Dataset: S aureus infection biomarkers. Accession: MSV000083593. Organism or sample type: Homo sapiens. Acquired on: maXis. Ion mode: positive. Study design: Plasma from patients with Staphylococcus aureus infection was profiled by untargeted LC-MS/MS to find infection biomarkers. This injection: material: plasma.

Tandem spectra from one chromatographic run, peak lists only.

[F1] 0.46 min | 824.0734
-----
- 149.0165=6
- 186.0744=4
- 203.0507=100
- 204.0613=8
- 205.0436=8
- 210.0478=10
- 219.0219=7
- 222.0217=5
- 280.0881=5
- 644.0089=40
- 645.0070=13
-----

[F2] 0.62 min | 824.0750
-----
- 200.0695=6
- 203.0535=100
- 210.0503=16
- 211.0498=5
- 644.0095=67
- 645.0123=17
- 646.0072=6
-----

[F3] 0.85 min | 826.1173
-----
- 146.0589=6
- 188.0698=46
- 189.0739=4
- 205.0965=12
- 540.0111=2
- 622.0305=100
- 623.0330=14
- 624.0270=2
- 644.0106=4
-----

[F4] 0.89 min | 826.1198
-----
- 146.0588=3
- 188.0685=51
- 189.0726=6
- 205.0940=8
- 227.0750=2
- 540.0074=3
- 622.0288=100
- 623.0302=17
- 624.0278=3
- 644.0129=5
-----

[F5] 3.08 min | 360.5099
-----
- 106.0518=5
- 122.0545=16
- 134.0448=5
- 136.0181=4
- 136.0672=4
- 148.0394=5
- 149.0420=5
- 149.0695=100
- 150.0532=33
- 163.0461=5
- 165.0109=9
- 168.0658=11
- 173.0208=4
- 180.0059=9
- 180.0346=26
- 180.0646=5
- 181.0340=6
- 181.0710=26
- 182.0267=4
- 198.0211=18
- 211.9826=6
- 212.0351=81
- 213.0395=13
- 232.0788=4
- 238.1006=6
- 254.0808=4
- 285.1098=7
- 308.2926=4
- 312.0966=5
- 326.1137=6
- 327.1204=9
-----

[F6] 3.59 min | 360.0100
-----
- 136.0732=4
- 158.0886=6
- 197.0463=4
- 198.1155=7
- 199.0878=5
- 202.1073=5
- 210.1208=4
- 211.1250=4
- 212.1293=7
- 223.0903=6
- 225.0792=15
- 226.1148=8
- 227.0826=12
- 227.1145=7
- 237.1070=4
- 239.0971=5
- 239.1269=8
- 240.1140=8
- 241.0981=5
- 242.1033=13
- 243.1120=5
- 255.1118=15
- 256.1155=11
- 257.1215=11
- 267.0844=5
- 271.1393=15
- 272.1152=5
- 272.1523=9
- 283.1048=7
- 284.1143=15
- 297.1125=6
- 299.1377=100
- 300.1424=28
- 301.1155=4
- 325.1124=8
- 337.2037=5
-----

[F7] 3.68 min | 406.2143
-----
- 133.0829=80
- 184.1335=48
- 225.0605=48
- 251.0813=62
- 277.0939=100
- 403.6929=57
- 404.2099=97
-----

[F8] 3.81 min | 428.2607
-----
- 133.0767=6
- 142.9762=6
- 167.0795=7
- 182.0825=5
- 194.1158=100
- 195.1177=14
- 202.9973=6
- 255.1147=6
- 271.2045=6
- 285.1544=11
- 298.1367=5
- 313.1550=58
- 314.1558=16
- 315.1732=8
- 331.3265=6
- 367.1984=7
- 385.0464=8
-----

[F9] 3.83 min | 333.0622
-----
- 170.0928=4
- 184.1064=2
- 187.0858=3
- 197.0717=4
- 198.0792=7
- 199.0853=3
- 200.1055=3
- 209.1082=3
- 210.0913=6
- 211.0887=3
- 212.0953=10
- 213.1006=30
- 214.1041=6
- 222.0784=2
- 225.0681=6
- 226.0721=43
- 227.0777=10
- 227.1170=11
- 228.0868=4
- 229.0986=11
- 229.1318=8
- 237.1022=3
- 240.0886=24
- 241.0956=100
- 242.0971=13
- 243.1071=3
- 255.1118=21
- 256.1138=3
- 257.1271=24
- 283.1065=20
- 284.1124=3
- 285.1191=3
-----

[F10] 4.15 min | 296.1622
-----
- 96.0766=11
- 110.0589=57
- 120.0791=6
- 124.0733=78
- 125.0830=30
- 136.0735=59
- 137.0777=9
- 164.0684=58
- 165.0733=7
- 166.0864=7
- 180.1012=28
- 197.1042=6
- 209.1225=7
- 210.1173=8
- 211.0661=6
- 211.1223=69
- 212.1301=48
- 222.1259=5
- 224.1279=8
- 225.1404=43
- 226.1400=11
- 239.1553=7
- 251.1143=6
- 263.1487=6
- 265.1321=10
- 269.1288=20
- 270.1320=19
- 271.1013=5
- 271.1430=27
- 272.1484=6
- 282.1378=7
- 283.1421=27
- 284.1508=11
- 285.1592=100
- 286.1566=11
- 287.1635=8
-----

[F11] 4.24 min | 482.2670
-----
- 121.0819=6
- 159.1197=11
- 186.1368=5
- 194.0762=15
- 194.1109=6
- 229.0019=6
- 269.0926=5
- 269.1320=5
- 273.1614=5
- 284.1305=5
- 285.1632=9
- 298.9636=7
- 299.1362=8
- 299.1738=24
- 300.1775=13
- 323.0756=5
- 357.1828=21
- 358.1893=100
- 359.1493=6
- 359.1928=17
- 360.1866=5
- 462.1908=7
-----

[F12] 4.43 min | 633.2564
-----
- 141.0176=5
- 145.1016=6
- 180.1011=5
- 191.0807=5
- 202.0816=22
- 204.0651=5
- 205.0694=9
- 206.0743=5
- 227.1803=6
- 241.0952=6
- 243.1143=6
- 253.1965=6
- 255.1138=4
- 255.2108=4
- 269.1283=5
- 270.1124=9
- 271.1095=18
- 299.1366=8
- 301.1181=4
- 325.1557=18
- 327.1334=4
- 329.1467=100
- 330.1509=17
- 345.1005=5
- 345.1418=58
- 346.1395=6
- 347.1167=5
- 359.1555=4
- 383.2939=4
- 387.1898=15
- 401.3041=36
- 402.3102=9
- 419.3146=9
- 420.3105=5
- 478.2179=5
- 631.3016=5
-----

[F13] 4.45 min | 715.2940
-----
- 337.1141=100
- 338.1162=17
- 339.1262=3
- 369.1411=54
- 370.1438=12
- 554.2482=2
-----

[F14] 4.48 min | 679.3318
-----
- 124.0747=5
- 166.0851=11
- 192.1004=100
- 193.1039=11
- 194.1134=4
- 204.1013=26
- 205.1037=5
- 218.0789=3
- 220.0954=8
- 248.0900=3
- 264.0858=22
- 265.0909=3
- 266.0975=7
- 301.1535=41
- 302.1568=7
- 317.1815=14
- 318.1917=3
- 327.1683=9
- 343.1638=18
- 344.1667=3
- 357.1787=8
- 367.1605=8
- 368.1689=5
- 385.1761=4
- 389.1702=9
- 411.1516=7
- 412.1606=3
- 429.1661=13
- 430.1700=6
- 492.2482=16
- 493.2562=5
- 518.2252=5
- 536.2319=5
- 554.2479=8
- 555.2534=5
- 591.3145=4
-----

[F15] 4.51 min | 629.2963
-----
- 132.0413=3
- 180.0991=5
- 202.0823=16
- 204.0637=7
- 205.0684=3
- 224.1029=12
- 225.0978=6
- 227.1110=9
- 228.1202=3
- 241.1326=4
- 246.2396=3
- 255.0629=5
- 255.1097=100
- 256.1151=16
- 267.1126=8
- 283.1024=12
- 284.1041=3
- 298.1357=3
- 299.1359=28
- 300.1380=7
- 313.1506=15
- 314.1618=23
- 315.1320=41
- 315.1638=28
- 316.1345=11
- 317.1531=3
- 325.1562=3
- 329.1440=38
- 330.1469=5
- 347.1341=3
- 365.1494=6
- 379.1758=3
- 407.1505=6
- 439.1828=4
- 520.2381=3
- 629.3000=6
-----

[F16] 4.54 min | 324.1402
-----
- 91.0536=6
- 120.0787=8
- 121.0858=15
- 124.0743=8
- 125.0746=6
- 138.0890=7
- 162.0946=5
- 174.0150=6
- 180.0995=100
- 181.1025=17
- 210.0401=19
- 212.0569=12
- 220.0273=9
- 222.0387=7
- 228.0540=16
- 238.0366=24
- 240.0520=5
- 254.0697=7
- 256.0491=45
- 258.0676=11
- 278.1093=4
-----

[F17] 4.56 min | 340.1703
-----
- 93.0685=5
- 110.0567=24
- 120.0788=4
- 124.0753=9
- 125.0809=20
- 126.0892=23
- 132.0808=6
- 134.0631=4
- 136.0731=7
- 139.0913=6
- 152.0751=4
- 160.0732=9
- 166.0835=66
- 167.0611=5
- 171.1149=4
- 178.0840=13
- 188.0715=6
- 192.1008=100
- 193.1091=11
- 204.0963=5
- 205.0925=5
- 206.0770=13
- 209.0169=4
- 210.1096=8
- 211.1185=5
- 224.1288=10
- 237.1316=4
- 265.1327=6
- 266.1519=4
- 269.1275=9
- 277.1718=4
- 281.1269=5
- 283.1399=7
- 285.1304=8
- 295.1392=22
- 298.1651=7
-----

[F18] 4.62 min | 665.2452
-----
- 138.0559=5
- 162.0572=6
- 187.0848=13
- 188.0684=58
- 189.0998=8
- 190.0861=7
- 192.1011=8
- 205.0978=27
- 215.0845=9
- 231.0700=7
- 232.0834=11
- 233.0926=40
- 234.0946=10
- 241.0978=7
- 255.1111=9
- 269.0901=9
- 273.0846=6
- 273.1218=6
- 291.0998=15
- 299.1426=7
- 301.1301=6
- 305.1494=11
- 315.0963=71
- 315.1339=100
- 316.0919=12
- 316.1372=30
- 317.1073=6
- 333.1070=13
- 338.1173=7
- 341.1116=7
- 425.1315=13
- 443.1474=15
- 491.3225=5
- 528.2210=6
- 529.2012=10
- 622.0417=5
-----

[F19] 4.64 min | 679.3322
-----
- 124.0745=2
- 166.0835=7
- 192.1005=100
- 193.1039=11
- 194.1165=3
- 204.1003=7
- 218.0808=4
- 220.0954=9
- 248.0912=3
- 264.0853=23
- 265.0911=4
- 266.1017=6
- 291.1713=3
- 301.1530=19
- 302.1564=3
- 317.1856=14
- 318.1885=3
- 327.1669=3
- 343.1642=19
- 344.1695=4
- 357.1803=7
- 358.1840=3
- 367.1644=6
- 385.1745=4
- 389.1711=13
- 390.1732=3
- 411.1567=5
- 429.1655=14
- 430.1701=7
- 466.2345=3
- 492.2501=9
- 493.2511=4
- 536.2441=2
- 554.2518=10
- 555.2516=2
- 591.3132=2
-----

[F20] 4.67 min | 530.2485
-----
- 115.0369=28
- 229.1317=11
- 243.1523=6
- 255.1159=13
- 257.1245=21
- 267.1103=7
- 269.1324=8
- 271.1445=9
- 275.1370=7
- 283.1405=8
- 285.1310=9
- 299.1440=53
- 300.1388=24
- 301.1552=100
- 302.1604=28
- 303.1373=9
- 303.1641=8
- 326.1228=9
- 327.1380=24
- 328.1450=16
- 329.1494=28
- 353.1396=6
- 354.1528=7
- 355.1649=9
- 356.1950=7
- 383.1623=23
- 411.1584=8
- 413.1701=22
- 415.1796=19
- 416.2155=9
- 441.1686=14
- 442.1823=6
- 443.1915=38
- 444.1955=16
- 445.2190=18
- 528.2303=6
-----

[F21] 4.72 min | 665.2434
-----
- 136.0777=9
- 162.0544=14
- 172.0710=11
- 187.0879=15
- 188.0713=51
- 205.0945=34
- 229.0982=18
- 231.0788=9
- 231.1137=9
- 232.0839=10
- 233.0898=40
- 234.0923=12
- 255.1122=8
- 269.0888=11
- 282.1009=8
- 287.1033=15
- 291.0994=9
- 297.1290=10
- 305.1379=8
- 315.0981=90
- 315.1313=100
- 316.0998=14
- 316.1326=26
- 317.1355=8
- 333.1052=21
- 341.1077=11
- 378.1443=9
- 398.1293=7
- 425.1299=18
- 443.1452=50
- 444.1395=14
- 493.1880=8
- 511.1909=22
- 512.1927=14
- 528.2014=9
- 529.2032=14
-----

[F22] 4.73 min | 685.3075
-----
- 115.0365=7
- 124.0734=17
- 174.0882=7
- 190.0883=7
- 192.0997=6
- 299.1305=8
- 305.1409=6
- 315.1244=10
- 317.1483=22
- 333.1416=11
- 341.1122=8
- 343.1267=21
- 363.1561=6
- 399.1516=7
- 412.2007=6
- 425.1287=14
- 426.1317=6
- 426.1986=7
- 427.1498=35
- 457.1587=33
- 458.1559=10
- 459.1213=6
- 459.1757=100
- 460.1765=16
- 461.1795=7
- 483.1416=7
- 515.2308=15
- 517.2380=16
- 518.2472=6
- 533.2423=26
- 535.2499=28
- 536.2566=19
- 605.2655=8
- 607.2752=16
- 608.2937=7
- 622.0146=10
-----

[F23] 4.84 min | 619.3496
-----
- 125.9919=3
- 245.9398=5
- 269.9369=5
- 287.9451=4
- 289.9411=6
- 290.9248=5
- 291.9396=4
- 311.9436=4
- 329.9574=3
- 331.9544=14
- 333.9502=3
- 349.9654=5
- 351.9610=8
- 353.9565=6
- 371.1959=100
- 372.1990=28
- 373.1965=4
- 373.9604=3
- 391.9761=4
- 393.9704=25
- 395.9604=4
- 413.9784=15
- 415.9729=13
- 455.9856=19
- 457.9812=8
- 475.9951=26
- 477.9893=33
- 478.9896=4
- 494.0007=3
- 494.2729=3
- 495.2722=7
- 539.9348=4
- 540.0055=100
- 541.0129=8
- 558.0204=32
- 619.3455=9
-----

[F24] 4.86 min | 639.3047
-----
- 164.0661=8
- 164.1065=7
- 209.1243=26
- 229.1327=9
- 270.1367=11
- 288.1546=9
- 299.1397=13
- 300.1468=12
- 301.1543=62
- 302.1618=13
- 303.1333=9
- 317.1589=7
- 321.1465=7
- 328.1399=17
- 329.1517=26
- 331.1621=8
- 353.1548=7
- 371.1614=15
- 372.1627=11
- 401.1697=13
- 411.1566=8
- 413.1751=30
- 414.1686=11
- 429.1668=91
- 430.1747=25
- 431.1803=100
- 432.1849=35
- 433.1977=7
- 461.3249=7
- 464.2776=7
- 464.3375=33
- 516.2384=15
- 517.2408=8
- 538.2538=6
- 622.2902=7
- 637.3678=8
-----

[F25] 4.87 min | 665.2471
-----
- 136.0730=9
- 162.0556=11
- 172.0733=8
- 174.0906=7
- 187.0831=10
- 188.0701=51
- 190.0773=9
- 205.0971=18
- 207.1118=9
- 215.0819=9
- 229.0965=9
- 232.0849=23
- 233.0934=55
- 269.0919=15
- 271.1121=16
- 291.0966=18
- 299.1031=12
- 299.1382=12
- 315.0982=100
- 315.1319=96
- 316.1045=18
- 317.1099=7
- 317.1444=8
- 325.1190=13
- 333.0995=12
- 425.1335=10
- 443.1489=27
- 444.1562=9
- 467.2090=9
- 488.2660=15
- 511.1986=21
- 529.2099=17
- 530.2150=10
- 587.2095=11
- 588.2224=7
- 622.0336=10
-----

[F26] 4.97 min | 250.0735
-----
- 115.0525=14
- 128.0605=4
- 129.0683=5
- 141.0668=2
- 142.0778=5
- 143.0477=5
- 152.0610=4
- 153.0676=16
- 154.0757=18
- 155.0830=10
- 157.0623=4
- 158.0705=21
- 159.0735=4
- 169.0643=7
- 170.0708=41
- 171.0751=10
- 181.0740=4
- 184.0812=2
- 185.0944=100
- 186.0978=21
-----

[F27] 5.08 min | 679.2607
-----
- 115.0376=21
- 161.0682=2
- 172.0739=2
- 187.0841=7
- 188.0698=28
- 189.0742=2
- 192.1014=6
- 204.0970=2
- 205.0951=12
- 206.0953=2
- 207.1118=2
- 215.0841=4
- 232.0808=5
- 233.0903=24
- 234.0976=3
- 238.0723=2
- 241.0971=4
- 253.0966=3
- 269.0902=10
- 287.1380=6
- 297.0854=13
- 298.0919=3
- 299.1425=4
- 301.1235=4
- 301.1523=5
- 305.1132=13
- 315.1330=58
- 316.1349=15
- 329.1119=100
- 330.1160=15
- 341.1030=3
- 347.1228=10
- 425.1328=8
- 443.1794=3
- 457.1622=8
- 475.1622=2
-----

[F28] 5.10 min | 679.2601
-----
- 115.0364=32
- 187.0858=6
- 188.0707=33
- 192.0636=7
- 192.0977=12
- 205.0954=16
- 232.0790=6
- 233.0898=23
- 241.0958=6
- 266.0950=6
- 269.0914=7
- 287.1314=8
- 297.0839=7
- 297.1203=7
- 299.0959=6
- 299.1365=14
- 301.1221=6
- 301.1512=7
- 305.1172=14
- 313.1535=9
- 315.1343=48
- 316.1385=16
- 317.1407=8
- 329.1124=100
- 330.1143=20
- 343.1353=5
- 347.1134=14
- 383.1646=6
- 411.1434=6
- 413.1737=7
- 425.1340=6
- 429.1803=6
- 443.1806=9
- 457.1649=17
- 538.2437=5
- 645.2680=9
-----

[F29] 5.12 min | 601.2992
-----
- 148.0023=5
- 215.1787=4
- 267.1156=4
- 285.1215=20
- 286.1268=5
- 297.1211=8
- 299.1381=75
- 300.1414=18
- 301.1516=8
- 303.1348=4
- 313.1518=23
- 314.1560=4
- 331.1667=10
- 344.1740=15
- 345.1810=5
- 346.1908=4
- 351.3050=4
- 369.3144=5
- 387.3238=7
- 390.1780=15
- 404.1949=29
- 405.2001=6
- 416.1931=5
- 417.2032=9
- 418.2112=11
- 445.1979=26
- 446.2015=9
- 476.2160=100
- 477.2242=100
- 478.2294=46
- 479.2330=11
- 486.2624=5
- 582.2592=7
- 583.2565=5
- 599.2842=9
- 601.2999=11
-----

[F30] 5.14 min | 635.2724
-----
- 123.1185=9
- 188.0693=7
- 205.0966=12
- 208.1325=9
- 229.0896=7
- 243.1153=9
- 255.1137=13
- 257.1254=12
- 275.1454=8
- 283.1061=36
- 284.1078=12
- 297.1180=12
- 299.1373=100
- 300.1412=22
- 301.1513=48
- 302.1215=17
- 302.1560=22
- 303.1287=17
- 313.1544=15
- 315.1352=14
- 316.1415=7
- 317.1064=22
- 325.1155=11
- 328.1707=7
- 329.1535=8
- 371.1540=12
- 427.1479=9
- 429.1606=26
- 431.1796=19
- 443.1469=15
- 478.2330=7
- 482.2304=10
- 504.2649=7
- 615.2448=7
- 633.2622=23
- 635.2695=20
-----

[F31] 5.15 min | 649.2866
-----
- 115.0353=15
- 136.0754=13
- 162.0900=14
- 164.0685=44
- 194.0773=13
- 194.1168=28
- 196.0952=26
- 207.1151=14
- 255.1165=15
- 273.1213=17
- 285.1270=16
- 287.1397=13
- 299.1358=100
- 300.1397=27
- 301.1231=25
- 301.1539=29
- 313.1563=22
- 315.0992=46
- 315.1320=27
- 315.1678=21
- 317.1448=19
- 317.1857=12
- 326.1272=14
- 327.1357=21
- 385.1763=17
- 411.1485=15
- 413.1396=13
- 413.1698=22
- 425.1691=14
- 441.1629=67
- 442.1646=26
- 443.1808=85
- 445.1989=69
- 528.2416=28
- 529.2374=16
- 649.2871=12
-----

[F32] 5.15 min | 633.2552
-----
- 190.0889=8
- 227.1200=6
- 241.0922=8
- 251.0930=6
- 255.1125=28
- 257.1202=10
- 269.1234=6
- 271.1121=9
- 273.1238=7
- 281.1355=6
- 283.1071=20
- 284.1117=13
- 285.1204=8
- 288.1446=7
- 289.1194=6
- 299.1384=100
- 300.1392=9
- 301.1159=25
- 301.1533=31
- 302.1209=13
- 302.1611=7
- 313.1528=6
- 315.1305=16
- 325.1163=10
- 327.1251=9
- 329.0973=6
- 369.1500=6
- 384.1518=6
- 426.1293=6
- 426.1770=7
- 427.1500=6
- 429.1663=15
- 443.1488=6
- 476.1713=6
- 520.2508=7
- 633.2606=17
-----

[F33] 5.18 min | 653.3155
-----
- 115.0378=7
- 124.0738=6
- 164.0694=6
- 194.1164=12
- 196.0972=9
- 209.1263=5
- 287.1353=4
- 288.1457=9
- 289.1510=5
- 301.1530=68
- 302.1583=17
- 303.1273=12
- 315.1669=8
- 317.1474=9
- 317.1841=8
- 328.1419=14
- 329.1463=21
- 330.1581=7
- 331.1604=10
- 353.1492=5
- 383.1523=4
- 385.1702=8
- 399.1928=5
- 413.1732=10
- 414.1712=4
- 415.1831=18
- 416.1875=5
- 427.1821=7
- 443.1794=100
- 444.1834=26
- 445.1953=99
- 446.1973=23
- 459.1754=6
- 530.2474=38
- 531.2539=9
- 653.3074=15
-----

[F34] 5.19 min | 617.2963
-----
- 111.1177=2
- 164.0668=2
- 194.1156=19
- 195.1163=3
- 225.1014=3
- 243.1076=3
- 271.1397=4
- 285.1218=5
- 286.1255=4
- 299.1388=100
- 300.1450=21
- 301.1092=3
- 301.1540=11
- 303.1758=2
- 305.1387=2
- 313.1525=4
- 315.1665=6
- 317.1509=4
- 317.1847=2
- 328.1517=2
- 346.1913=3
- 392.1928=2
- 393.9671=2
- 413.9820=3
- 420.2203=2
- 444.3714=6
- 447.2119=6
- 448.2103=2
- 477.9892=3
- 492.1938=3
- 492.2497=19
- 493.2553=15
- 494.2573=5
- 540.0121=6
-----

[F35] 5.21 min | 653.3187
-----
- 115.0375=7
- 124.0751=4
- 194.1169=7
- 196.0976=4
- 209.1287=6
- 257.1275=8
- 288.1440=4
- 289.1500=3
- 299.1353=4
- 301.1534=87
- 302.1573=16
- 303.1327=12
- 327.1335=4
- 328.1399=15
- 329.1482=31
- 330.1553=7
- 331.1624=9
- 332.1699=3
- 353.1435=4
- 383.1583=4
- 385.1736=12
- 395.1576=3
- 399.1873=3
- 413.1692=13
- 414.1766=3
- 415.1838=21
- 416.1937=5
- 427.1838=7
- 443.1794=100
- 444.1837=29
- 445.1940=84
- 446.1973=20
- 447.1973=4
- 530.2482=44
- 531.2501=11
- 653.3151=19
-----

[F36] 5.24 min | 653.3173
-----
- 124.0761=5
- 194.1145=10
- 196.0914=6
- 209.1311=7
- 271.1386=6
- 287.1391=7
- 299.1373=60
- 300.1418=19
- 301.1512=32
- 302.1533=7
- 303.1247=8
- 315.1670=8
- 317.1433=6
- 317.1845=5
- 326.1206=13
- 327.1308=26
- 328.1387=13
- 329.1448=12
- 330.1506=5
- 383.1586=6
- 411.1496=12
- 413.1683=23
- 414.1789=5
- 415.1821=9
- 427.1837=6
- 441.1628=64
- 442.1671=33
- 443.1783=100
- 444.1818=25
- 445.1924=41
- 446.2025=6
- 528.2346=32
- 529.2352=8
- 530.2470=13
- 531.2505=7
- 651.2985=12
-----

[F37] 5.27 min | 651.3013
-----
- 115.0376=7
- 124.0745=9
- 136.0738=6
- 164.0687=15
- 194.1152=16
- 196.0964=18
- 209.1237=9
- 255.1120=6
- 285.1204=6
- 287.1414=9
- 299.1378=100
- 300.1432=19
- 301.1198=13
- 301.1511=17
- 315.1319=11
- 315.1655=12
- 326.1236=14
- 327.1337=38
- 328.1400=11
- 329.1500=12
- 353.1477=11
- 383.1590=13
- 411.1518=18
- 413.1706=32
- 425.1677=7
- 427.1844=13
- 441.1650=96
- 442.1697=28
- 443.1804=93
- 444.1866=18
- 445.1932=36
- 457.1604=8
- 528.2304=33
- 529.2357=9
- 530.2438=8
- 651.3029=14
-----

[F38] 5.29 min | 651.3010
-----
- 164.1057=8
- 191.1186=3
- 194.1175=4
- 196.0955=4
- 205.0944=4
- 207.1129=12
- 209.1270=14
- 224.1071=3
- 227.1152=4
- 299.1371=19
- 300.1435=13
- 301.1172=6
- 301.1535=7
- 302.1606=14
- 303.1706=10
- 308.1148=4
- 313.1529=12
- 314.1594=5
- 315.1707=26
- 316.1745=7
- 351.1373=5
- 353.1563=5
- 369.1445=9
- 371.1583=21
- 409.1767=4
- 413.1668=6
- 425.1734=9
- 426.1800=4
- 427.1881=32
- 428.1844=6
- 441.1709=12
- 443.1814=62
- 444.1890=20
- 445.1973=100
- 446.2008=21
- 528.2397=5
-----

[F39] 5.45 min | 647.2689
-----
- 190.0846=6
- 205.0959=6
- 207.1079=7
- 225.1033=5
- 253.1315=6
- 255.1144=19
- 271.1040=6
- 271.1445=6
- 273.1140=4
- 285.1229=9
- 286.1248=6
- 287.1319=6
- 297.1353=6
- 299.1376=100
- 300.1063=7
- 300.1413=34
- 301.1172=10
- 301.1461=7
- 313.1505=20
- 314.1581=7
- 315.1003=7
- 315.1416=5
- 315.1669=9
- 325.1214=7
- 327.1335=16
- 331.1207=6
- 383.1550=5
- 397.1719=5
- 409.1628=5
- 413.1678=9
- 425.1725=9
- 441.1606=22
- 443.1814=42
- 444.1844=12
- 445.1883=8
- 647.2720=25
-----

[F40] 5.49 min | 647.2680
-----
- 188.0653=8
- 189.0995=9
- 190.0845=18
- 196.0957=8
- 205.0995=13
- 207.1095=9
- 233.0906=18
- 234.1163=11
- 269.0907=11
- 270.1102=16
- 271.1073=16
- 281.1269=9
- 285.1271=10
- 288.1458=10
- 299.1381=100
- 300.1417=26
- 301.1523=85
- 302.1538=11
- 311.1330=13
- 313.1539=52
- 314.1610=18
- 315.0950=24
- 315.1579=10
- 317.1129=17
- 326.1246=17
- 327.1272=11
- 329.1421=15
- 331.1199=8
- 411.1561=11
- 425.1682=12
- 441.1654=14
- 442.1620=8
- 443.1498=10
- 443.1834=41
- 445.1935=18
- 450.1613=9
-----
